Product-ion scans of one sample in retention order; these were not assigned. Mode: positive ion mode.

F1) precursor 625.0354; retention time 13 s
INTENSE (over 40%) at m/z 622.028.
MODERATE (10 to 40%) at m/z 623.031, 540.006.
FAINT (up to 10%) at m/z 477.989, 558.014, 393.970, 475.994, 541.009, 413.978, 455.987, 415.971, 331.954, 559.020.

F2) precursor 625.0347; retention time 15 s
INTENSE (over 40%) at m/z 622.028.
MODERATE (10 to 40%) at m/z 623.031, 540.003.
FAINT (up to 10%) at m/z 477.988, 541.012, 393.972, 558.016, 455.990, 351.962, 245.940, 475.995, 148.060, 169.986, 413.974, 198.083, 154.064, 415.973, 290.929, 287.949, 349.959, 125.992, 414.963, 331.958, 168.002.

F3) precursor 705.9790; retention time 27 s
INTENSE (over 40%) at m/z 602.021, 705.980, 582.015.
MODERATE (10 to 40%) at m/z 603.029, 622.030, 685.970, 690.002, 644.011, 657.964, 562.007, 688.019, 677.972, 691.005, 87.098, 84.954, 613.682, 667.990.
FAINT (up to 10%) at m/z 540.002, 573.353, 622.996, 669.990, 84.017, 250.943, 490.595, 537.895, 583.022, 617.922, 498.029.

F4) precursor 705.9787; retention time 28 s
INTENSE (over 40%) at m/z 602.022, 705.981.
MODERATE (10 to 40%) at m/z 603.026, 689.996, 685.966, 582.013, 688.007, 577.945, 518.005.
FAINT (up to 10%) at m/z 622.026, 644.007, 514.892, 657.987, 551.016, 669.982, 507.975, 120.977, 271.000, 268.945, 414.945, 561.979, 677.979, 418.038, 554.411, 591.989, 540.003, 565.219, 593.016.

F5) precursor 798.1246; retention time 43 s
INTENSE (over 40%) at m/z 160.076.
MODERATE (10 to 40%) at m/z 622.029, 161.080, 177.103.
FAINT (up to 10%) at m/z 623.026, 617.150, 583.862, 273.056, 460.189, 474.698, 509.907, 465.192, 552.059, 562.613, 106.053, 137.049, 177.083.

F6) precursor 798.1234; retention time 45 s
INTENSE (over 40%) at m/z 160.076.
MODERATE (10 to 40%) at m/z 622.029, 161.080.
FAINT (up to 10%) at m/z 177.099, 623.020, 590.686, 544.617, 651.167, 186.077, 575.587, 162.082, 361.699, 612.607, 686.044, 796.331, 160.039, 389.241, 404.085, 459.531, 500.084, 115.056, 178.104, 322.139, 615.899, 510.219, 187.140, 487.588.

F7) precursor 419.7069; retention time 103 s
INTENSE (over 40%) at m/z 120.080.
MODERATE (10 to 40%) at m/z 159.093, 116.070, 185.090, 86.098, 215.112, 161.091, 173.126, 252.134, 171.078, 110.071, 175.120, 406.204, 171.148, 136.076, 143.084, 155.082, 147.113, 158.096, 371.167, 389.180, 133.101, 172.154, 180.109, 152.078, 184.153, 189.090, 319.180.

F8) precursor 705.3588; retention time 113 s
INTENSE (over 40%) at m/z 705.357, 371.139, 389.150, 288.104, 171.080, 198.088.
MODERATE (10 to 40%) at m/z 204.136, 188.104, 216.097, 174.058, 372.144, 361.150, 213.163, 234.148, 390.148, 484.221, 172.073, 183.151, 201.122, 211.147, 129.103, 186.124, 215.140, 199.182, 328.218, 341.181, 187.148, 298.174.

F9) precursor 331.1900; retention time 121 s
INTENSE (over 40%) at m/z 145.102, 331.190, 234.142, 119.085, 249.164, 181.101, 209.132, 183.116, 195.117, 252.153, 143.085, 207.114, 141.072, 219.115, 267.175, 147.080, 105.069, 235.147, 161.097, 211.110, 131.085, 193.100, 157.100, 107.085.
MODERATE (10 to 40%) at m/z 156.096, 179.084, 171.120, 223.148.

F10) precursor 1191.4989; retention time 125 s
INTENSE (over 40%) at m/z 462.267, 480.277, 498.287.
MODERATE (10 to 40%) at m/z 463.269, 481.280, 499.290, 516.298, 1013.575, 1031.586, 337.252.
FAINT (up to 10%) at m/z 1111.541, 478.261, 464.268, 1014.579, 1032.589, 1112.548, 500.288, 482.277, 514.282, 496.272, 517.301, 338.256, 1033.591, 1015.580, 1029.571, 1093.528, 1113.548, 479.264.

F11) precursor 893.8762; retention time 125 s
INTENSE (over 40%) at m/z 462.267, 480.277.
MODERATE (10 to 40%) at m/z 463.270, 498.288, 337.253, 481.280.
FAINT (up to 10%) at m/z 464.267, 478.261, 499.289, 516.298, 319.242, 208.065, 227.143, 338.254, 460.249, 479.265, 126.021, 500.286, 335.236, 482.280, 352.159, 496.272, 465.271.

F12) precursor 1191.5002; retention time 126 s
INTENSE (over 40%) at m/z 462.267, 480.276, 498.287.
MODERATE (10 to 40%) at m/z 463.270, 481.279, 499.290, 1031.586, 516.297, 1013.577, 337.252.
FAINT (up to 10%) at m/z 1014.580, 464.270, 1111.540, 1032.588, 482.277, 478.262, 500.288, 1112.547, 517.300, 514.284, 496.273, 1015.578, 479.265, 1093.537, 338.257, 1011.562, 1033.598, 460.251.

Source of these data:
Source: Mus musculus
Instrument: impact
Study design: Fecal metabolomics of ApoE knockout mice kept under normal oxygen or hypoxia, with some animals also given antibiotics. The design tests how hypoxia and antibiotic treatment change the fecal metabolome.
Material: feces
Genotype: ApoE knockout
Study: ApoE-Knockout Mice Hypoxia Antibiotics
